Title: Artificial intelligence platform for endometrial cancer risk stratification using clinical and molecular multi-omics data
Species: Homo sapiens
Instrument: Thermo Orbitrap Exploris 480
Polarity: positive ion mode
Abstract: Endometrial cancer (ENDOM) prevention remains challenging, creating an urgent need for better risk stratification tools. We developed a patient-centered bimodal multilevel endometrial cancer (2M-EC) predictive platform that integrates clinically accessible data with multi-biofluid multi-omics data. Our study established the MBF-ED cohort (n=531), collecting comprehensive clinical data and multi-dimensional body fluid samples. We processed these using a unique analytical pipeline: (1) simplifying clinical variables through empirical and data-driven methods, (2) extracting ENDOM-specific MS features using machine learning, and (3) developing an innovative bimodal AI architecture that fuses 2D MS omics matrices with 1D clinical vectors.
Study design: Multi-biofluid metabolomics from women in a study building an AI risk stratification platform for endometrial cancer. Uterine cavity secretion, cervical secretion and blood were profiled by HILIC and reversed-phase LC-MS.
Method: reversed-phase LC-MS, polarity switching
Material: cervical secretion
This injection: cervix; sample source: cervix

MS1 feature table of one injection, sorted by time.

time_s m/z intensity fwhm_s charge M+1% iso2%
102 375.117 4.9e5 5 - - -
102 467.081 4.9e5 3 - - -
102 413.156 4.9e5 4 - - -
103 248.077 5.3e6 5 1 16 13
103 280.027 4.3e6 6 1 13 9
103 131.049 2.7e6 4 1 11 -
103 266.088 2.4e6 6 1 26 18
103 95.049 2.1e6 5 - - -
103 302.009 2.0e6 7 1 12 -
103 107.049 1.8e6 5 - - -
103 371.145 1.6e6 5 - - -
103 231.171 1.3e6 5 - - -
103 91.054 1.0e6 6 - - -
103 226.024 1.0e6 5 - - -
103 364.055 9.4e5 7 1 33 -
103 396.006 5.2e5 5 - - -
103 204.033 5.1e5 5 - - -
103 397.111 5.1e5 4 - - -
104 368.039 9.2e5 8 - - -
104 380.033 9.0e5 5 - - -
104 179.076 8.8e5 47 - - -
104 163.064 7.5e5 45 - - -
104 511.088 5.2e5 7 - - -
104 97.991 1.4e6 111 - - -
104 223.108 8.4e5 13 - - -
105 400.201 5.3e5 5 - - -
106 237.123 5.5e5 9 - - -
107 104.992 1.8e6 5 - - -
108 243.134 1.9e6 6 1 14 -
108 261.145 6.8e5 5 - - -
108 283.127 6.2e5 6 - - -
108 88.023 1.6e6 11 - - -
110 203.076 7.0e5 52 - - -
110 99.979 5.6e5 134 - - -
110 203.113 5.6e5 39 - - -
110 161.066 4.9e6 57 - - -
110 119.019 3.3e6 67 1 14 -
110 177.043 2.7e6 93 - - -
110 159.033 2.6e6 86 1 6 68
110 253.119 8.3e5 5 - - -
110 162.066 6.3e5 50 1 18 -
111 124.024 2.6e6 6 - - -
111 84.045 1.2e6 23 - - -
111 267.134 9.6e5 9 - - -
112 144.066 1.1e6 6 - - -
112 322.990 6.4e5 73 - - -
112 258.998 1.4e6 62 - - -
113 70.013 2.8e6 7 - - -
113 124.024 2.6e6 4 - - -
113 143.055 6.8e5 37 - - -
116 121.017 5.1e5 89 - - -
116 196.097 5.1e5 5 - - -
117 79.018 5.3e6 5 - - -
117 179.040 7.9e5 112 - - -
117 159.008 6.5e5 101 - - -
118 100.076 2.5e6 13 - - -
119 124.024 2.8e6 11 - - -
119 70.013 2.7e6 7 - - -
119 104.992 2.3e6 14 - - -
119 158.996 1.5e6 130 - - -
119 338.968 1.2e6 94 - - -
119 256.965 1.2e6 101 - - -
122 274.977 1.7e6 96 - - -
122 247.004 1.0e6 91 - - -
122 198.989 6.9e5 111 - - -
124 231.171 1.6e6 15 - - -
124 88.023 1.3e6 11 - - -
125 120.081 3.1e6 3 - - -
125 70.013 2.6e6 9 - - -
126 102.968 5.5e5 128 - - -
126 134.996 9.1e5 132 - - -
127 104.992 2.3e6 6 - - -
127 237.124 7.0e5 7 - - -
128 223.108 1.2e6 13 1 13 -
128 277.008 1.0e6 79 - - -
129 79.018 5.1e6 6 - - -
129 821.887 4.2e6 13 1 25 7
129 843.869 1.5e6 13 - - -
130 838.914 2.0e6 13 1 27 5
130 104.992 2.2e6 3 - - -
130 439.426 5.7e5 8 - - -
132 120.081 2.4e6 10 - - -
133 496.340 5.9e5 7 - - -
134 79.018 5.1e6 11 - - -
135 104.992 2.3e6 5 - - -
135 267.134 1.4e6 7 1 14 -
135 90.948 1.1e6 43 - - -
136 70.013 2.6e6 5 - - -
136 247.129 7.2e5 9 - - -
138 215.139 8.4e5 11 - - -
140 180.978 1.8e6 111 - - -
140 175.005 1.1e6 100 - - -
140 114.947 5.0e5 29 - - -
141 262.982 3.2e6 101 - - -
141 124.024 2.2e6 9 - - -
143 177.007 1.8e6 130 - - -
145 104.992 2.4e6 10 - - -
147 79.018 4.6e6 3 - - -
147 230.115 8.4e5 10 1 16 -
148 290.948 2.0e6 98 - - -
